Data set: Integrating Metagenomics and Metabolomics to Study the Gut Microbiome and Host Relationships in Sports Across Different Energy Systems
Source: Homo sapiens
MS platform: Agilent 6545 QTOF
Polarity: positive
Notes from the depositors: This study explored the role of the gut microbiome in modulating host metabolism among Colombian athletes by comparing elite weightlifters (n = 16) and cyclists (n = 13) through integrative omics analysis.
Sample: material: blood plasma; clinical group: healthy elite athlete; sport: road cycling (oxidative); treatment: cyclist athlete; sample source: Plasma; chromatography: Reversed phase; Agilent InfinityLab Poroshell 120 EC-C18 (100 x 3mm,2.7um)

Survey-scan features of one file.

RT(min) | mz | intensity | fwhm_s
0.42 | 353.266 | 1.7e3 | 6
0.54 | 60.996 | 3.2e3 | 3
0.55 | 959.964 | 7.3e3 | 4
0.55 | 110.071 | 5.8e3 | 6
0.59 | 296.066 | 6.4e3 | 3
0.60 | 207.014 | 8.0e3 | 4
0.60 | 696.792 | 1.9e3 | 5
0.60 | 175.119 | 1.6e3 | 9
0.62 | 369.010 | 7.6e3 | 4
0.62 | 146.118 | 6.3e3 | 3
0.62 | 279.057 | 6.0e3 | 3
0.62 | 132.003 | 2.7e3 | 4
0.64 | 85.028 | 8.1e3 | 3
0.64 | 959.199 | 7.1e3 | 3
0.64 | 145.049 | 5.5e3 | 3
0.64 | 188.128 | 5.0e3 | 3
0.64 | 138.054 | 2.5e3 | 4
0.64 | 135.044 | 2.2e3 | 4
0.64 | 271.089 | 2.0e3 | 6
0.64 | 225.085 | 1.9e3 | 4
0.64 | 257.106 | 1.8e3 | 3
0.64 | 158.118 | 1.7e3 | 3
0.64 | 256.067 | 1.6e3 | 4
0.65 | 116.071 | 7.2e3 | 10
0.65 | 118.107 | 5.5e3 | 5
0.65 | 682.063 | 5.4e3 | 4
0.65 | 241.155 | 3.5e3 | 3
0.65 | 101.059 | 3.5e3 | 9
0.65 | 698.036 | 3.1e3 | 4
0.65 | 142.086 | 3.0e3 | 4
0.65 | 367.991 | 2.6e3 | 5
0.65 | 152.009 | 2.3e3 | 3
0.65 | 937.209 | 1.6e3 | 5
0.65 | 107.049 | 1.4e3 | 4
0.65 | 95.049 | 1.3e3 | 4
0.65 | 405.946 | 1.3e3 | 4
0.67 | 676.054 | 8.2e3 | 6
0.67 | 136.076 | 7.6e3 | 4
0.67 | 294.133 | 7.0e3 | 10
0.67 | 104.071 | 6.8e3 | 10
0.67 | 88.039 | 6.4e3 | 9
0.67 | 134.045 | 6.3e3 | 8
0.67 | 188.079 | 5.5e3 | 11
0.67 | 123.044 | 5.3e3 | 4
0.67 | 133.081 | 4.8e3 | 9
0.67 | 990.128 | 4.2e3 | 4
0.67 | 133.091 | 3.8e3 | 10
0.67 | 119.049 | 3.7e3 | 4
0.67 | 923.221 | 3.4e3 | 4
0.67 | 324.001 | 2.8e3 | 7
0.67 | 608.164 | 1.6e3 | 6
0.67 | 264.989 | 1.6e3 | 6
0.67 | 115.079 | 1.6e3 | 10
0.67 | 162.090 | 1.5e3 | 10
0.67 | 55.041 | 1.4e3 | 4
0.67 | 899.252 | 1.4e3 | 5
0.67 | 60.045 | 1.4e3 | 12
0.67 | 339.974 | 1.3e3 | 4
0.67 | 248.125 | 1.3e3 | 10
0.69 | 901.238 | 7.7e3 | 8
0.69 | 915.226 | 4.3e3 | 7
0.69 | 928.194 | 4.1e3 | 8
0.69 | 609.148 | 3.7e3 | 10
0.69 | 129.066 | 3.1e3 | 9
0.69 | 146.045 | 3.1e3 | 10
0.69 | 158.045 | 1.9e3 | 5
0.69 | 115.070 | 1.6e3 | 11
0.69 | 231.056 | 1.6e3 | 10
0.69 | 383.966 | 1.4e3 | 6
0.70 | 235.093 | 8.0e3 | 14
0.70 | 189.087 | 3.9e3 | 17
0.70 | 203.103 | 2.3e3 | 8
0.70 | 641.109 | 1.9e3 | 10
0.70 | 662.060 | 1.7e3 | 12
0.70 | 289.061 | 1.4e3 | 10
0.70 | 130.073 | 1.3e3 | 17
0.70 | 74.070 | 1.3e3 | 7
0.70 | 187.085 | 1.2e3 | 6
0.72 | 187.072 | 7.5e3 | 15
0.72 | 983.103 | 4.7e3 | 9
0.72 | 86.078 | 4.6e3 | 10
0.72 | 872.186 | 2.5e3 | 8
0.72 | 86.086 | 2.2e3 | 10
0.72 | 636.105 | 2.0e3 | 10
0.72 | 116.059 | 1.6e3 | 10
0.72 | 271.051 | 1.4e3 | 7
0.74 | 100.039 | 1.5e3 | 11
0.75 | 98.984 | 7.2e3 | 16
0.75 | 112.100 | 5.4e3 | 27
0.75 | 349.018 | 2.5e3 | 21
0.75 | 97.076 | 1.8e3 | 11
0.75 | 351.013 | 1.5e3 | 12
0.77 | 142.050 | 2.7e3 | 12
0.77 | 143.082 | 2.6e3 | 13
0.79 | 133.007 | 8.3e3 | 3
0.79 | 145.049 | 6.1e3 | 4
0.79 | 243.006 | 4.3e3 | 23
0.79 | 142.086 | 3.7e3 | 4
0.79 | 262.130 | 2.8e3 | 4
0.79 | 141.066 | 2.8e3 | 10
